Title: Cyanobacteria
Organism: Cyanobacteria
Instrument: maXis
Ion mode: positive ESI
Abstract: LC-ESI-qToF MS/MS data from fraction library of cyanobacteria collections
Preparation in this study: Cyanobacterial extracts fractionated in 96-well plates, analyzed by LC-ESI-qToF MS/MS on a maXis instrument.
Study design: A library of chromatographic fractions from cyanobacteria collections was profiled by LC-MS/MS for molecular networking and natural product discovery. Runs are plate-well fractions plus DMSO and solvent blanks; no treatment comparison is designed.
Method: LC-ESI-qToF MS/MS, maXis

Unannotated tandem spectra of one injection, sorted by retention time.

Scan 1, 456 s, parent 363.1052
peaks = {
    293.2073: 999,
    303.2343: 294,
    308.0849: 250,
    317.1787: 850,
    318.1898: 274,
    328.2732: 354,
    335.1907: 500,
    361.2500: 351,
    361.2643: 322,
    361.3721: 234
}

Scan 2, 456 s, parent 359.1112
peaks = {
    95.0897: 380,
    163.1508: 272,
    177.1289: 391,
    187.0099: 293,
    293.2108: 999,
    297.1216: 282,
    317.1795: 825,
    318.1942: 304,
    336.1960: 277,
    357.2436: 396
}

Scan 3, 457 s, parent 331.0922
peaks = {
    110.9777: 653,
    133.0673: 999,
    133.1070: 544,
    148.0859: 663,
    161.1008: 544,
    173.0971: 544,
    177.0910: 762,
    207.1767: 603,
    317.1835: 811,
    329.2079: 712
}

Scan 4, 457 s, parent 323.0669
peaks = {
    123.0836: 415,
    157.1769: 424,
    177.1315: 424,
    241.8556: 531,
    279.2299: 451,
    294.1719: 460,
    294.2812: 999,
    320.2751: 469,
    321.2076: 504,
    321.2632: 822
}

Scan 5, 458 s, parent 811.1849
peaks = {
    164.1035: 545,
    286.2458: 324,
    365.2312: 434,
    366.2295: 407,
    374.2304: 470,
    469.2773: 999,
    470.2797: 434,
    583.3039: 407,
    707.4368: 486,
    765.4419: 375
}

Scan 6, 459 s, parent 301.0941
peaks = {
    68.0144: 439,
    70.0731: 422,
    78.0248: 414,
    107.0877: 650,
    161.1209: 447,
    173.1284: 585,
    175.1505: 999,
    201.0875: 633,
    231.1385: 439,
    259.2072: 422
}

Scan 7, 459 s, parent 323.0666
peaks = {
    106.0728: 484,
    119.0872: 546,
    135.1224: 669,
    164.1018: 484,
    277.2178: 587,
    278.2224: 999,
    307.2657: 546,
    320.2617: 608,
    321.1998: 804,
    321.2609: 669
}

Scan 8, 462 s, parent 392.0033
peaks = {
    221.1540: 605,
    267.1628: 404,
    285.1740: 140,
    293.1746: 133,
    293.2085: 259,
    331.1798: 139,
    334.1997: 999,
    335.2012: 117,
    356.1841: 232,
    389.2628: 124
}

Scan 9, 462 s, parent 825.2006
peaks = {
    313.2748: 245,
    351.2150: 319,
    497.3061: 999,
    498.3087: 210,
    569.2932: 455,
    570.2930: 134,
    575.2810: 324,
    821.4954: 231,
    822.4952: 292,
    823.5134: 905
}

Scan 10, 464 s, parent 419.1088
peaks = {
    211.0724: 935,
    293.1299: 953,
    359.2214: 623,
    361.2649: 724,
    367.1772: 605,
    368.1753: 999,
    377.1824: 724,
    400.2567: 660,
    401.2739: 880,
    417.2673: 733
}

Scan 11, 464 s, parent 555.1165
peaks = {
    171.0219: 309,
    202.0650: 816,
    204.0630: 267,
    223.1334: 288,
    323.2032: 233,
    419.2478: 536,
    440.2556: 999,
    441.2596: 433,
    442.2507: 772,
    521.2788: 272
}

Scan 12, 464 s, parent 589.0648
peaks = {
    149.0611: 88,
    180.1030: 180,
    262.1077: 999,
    263.1111: 100,
    293.1484: 88,
    414.2265: 109,
    421.7550: 102,
    553.3208: 81,
    554.3192: 114,
    587.3074: 131
}

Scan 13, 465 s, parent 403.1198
peaks = {
    198.1243: 540,
    247.1311: 690,
    257.1965: 875,
    266.2025: 522,
    267.1658: 999,
    275.2162: 513,
    293.2073: 654,
    303.1758: 690,
    313.2087: 866,
    401.2637: 778
}

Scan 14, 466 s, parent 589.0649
peaks = {
    149.0611: 314,
    262.1070: 999,
    263.1116: 125,
    317.1827: 131,
    420.2382: 171,
    421.2393: 119,
    440.2766: 120,
    539.3005: 168,
    553.3213: 125,
    587.2937: 159
}

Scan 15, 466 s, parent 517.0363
peaks = {
    135.0436: 907,
    136.0487: 366,
    137.0588: 418,
    138.0922: 458,
    153.0564: 510,
    166.0878: 999,
    167.0908: 605,
    193.0049: 338,
    248.0913: 502,
    304.0666: 374
}

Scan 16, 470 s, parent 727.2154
peaks = {
    373.2337: 193,
    374.2379: 51,
    375.2517: 999,
    376.2534: 324,
    377.2588: 33
}

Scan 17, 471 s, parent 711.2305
peaks = {
    249.1447: 64,
    288.2056: 54,
    357.2427: 75,
    359.2563: 999,
    360.2598: 184,
    373.2334: 81,
    375.2505: 536,
    376.2525: 98,
    455.1857: 42,
    708.5373: 54
}

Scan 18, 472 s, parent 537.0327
peaks = {
    211.0661: 216,
    363.2400: 281,
    363.7370: 160,
    408.1900: 157,
    436.2239: 254,
    437.2328: 319,
    449.1955: 297,
    481.2537: 190,
    509.2526: 999,
    510.2562: 336
}

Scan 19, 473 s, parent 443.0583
peaks = {
    249.1470: 176,
    288.2038: 220,
    289.2190: 165,
    329.2138: 185,
    355.1802: 165,
    357.2346: 176,
    375.2497: 761,
    376.2516: 368,
    397.2313: 999,
    398.2335: 357
}

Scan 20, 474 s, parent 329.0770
peaks = {
    160.0842: 858,
    163.1098: 823,
    179.0381: 929,
    209.1559: 876,
    237.0605: 893,
    257.1943: 841,
    259.1539: 841,
    279.1285: 858,
    294.2807: 841,
    327.1906: 999
}

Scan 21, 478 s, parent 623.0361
peaks = {
    293.2090: 130,
    351.2524: 101,
    517.2620: 83,
    533.2557: 125,
    561.2504: 999,
    562.2543: 521,
    563.2599: 170,
    564.2654: 59,
    573.2547: 61,
    574.2486: 48
}

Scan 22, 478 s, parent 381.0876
peaks = {
    145.1297: 421,
    165.1322: 415,
    293.1787: 974,
    294.1829: 396,
    296.1043: 390,
    297.1681: 352,
    301.2098: 484,
    311.1878: 999,
    339.2047: 465,
    379.2895: 433
}

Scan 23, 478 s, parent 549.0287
peaks = {
    293.1789: 609,
    294.1794: 253,
    299.1913: 220,
    311.1887: 516,
    421.2432: 440,
    433.2058: 310,
    461.2070: 303,
    521.2529: 999,
    522.2568: 234,
    547.3711: 218
}

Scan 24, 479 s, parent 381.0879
peaks = {
    229.0828: 379,
    269.1521: 490,
    275.1832: 398,
    293.1810: 999,
    294.1832: 483,
    301.2178: 424,
    311.1872: 731,
    312.1951: 503,
    339.1873: 372,
    379.2243: 594
}

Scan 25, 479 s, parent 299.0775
peaks = {
    122.1076: 535,
    153.1323: 616,
    167.1429: 999,
    168.1452: 525,
    171.1312: 656,
    173.1338: 969,
    219.2213: 575,
    220.2204: 616,
    229.0724: 898,
    250.1158: 646
}

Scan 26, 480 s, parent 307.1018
peaks = {
    111.0469: 703,
    175.1507: 555,
    205.0864: 567,
    219.0121: 555,
    226.1674: 592,
    237.1344: 740,
    245.1256: 654,
    249.1866: 567,
    283.0896: 629,
    305.1662: 999
}

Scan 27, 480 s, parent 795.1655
peaks = {
    371.1726: 352,
    419.2735: 463,
    469.2768: 474,
    470.2802: 327,
    541.3000: 801,
    542.2933: 402,
    555.3162: 323,
    749.4440: 999,
    750.4483: 392,
    793.4625: 446
}

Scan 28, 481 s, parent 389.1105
peaks = {
    219.2033: 842,
    236.0932: 870,
    273.1989: 814,
    303.1892: 999,
    305.1660: 828,
    310.6992: 756,
    311.2678: 756,
    347.2143: 914,
    348.1962: 828,
    387.2451: 870
}

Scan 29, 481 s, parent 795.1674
peaks = {
    285.2432: 597,
    375.2473: 539,
    376.2524: 411,
    419.2761: 769,
    469.2770: 832,
    541.3016: 999,
    555.3213: 411,
    611.3880: 407,
    749.4388: 783,
    793.4658: 681
}

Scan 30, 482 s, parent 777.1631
peaks = {
    193.0854: 319,
    285.2455: 299,
    331.1901: 346,
    399.2509: 999,
    400.2557: 366,
    419.2766: 366,
    469.2737: 598,
    470.2819: 578,
    549.2672: 440,
    775.4597: 334
}
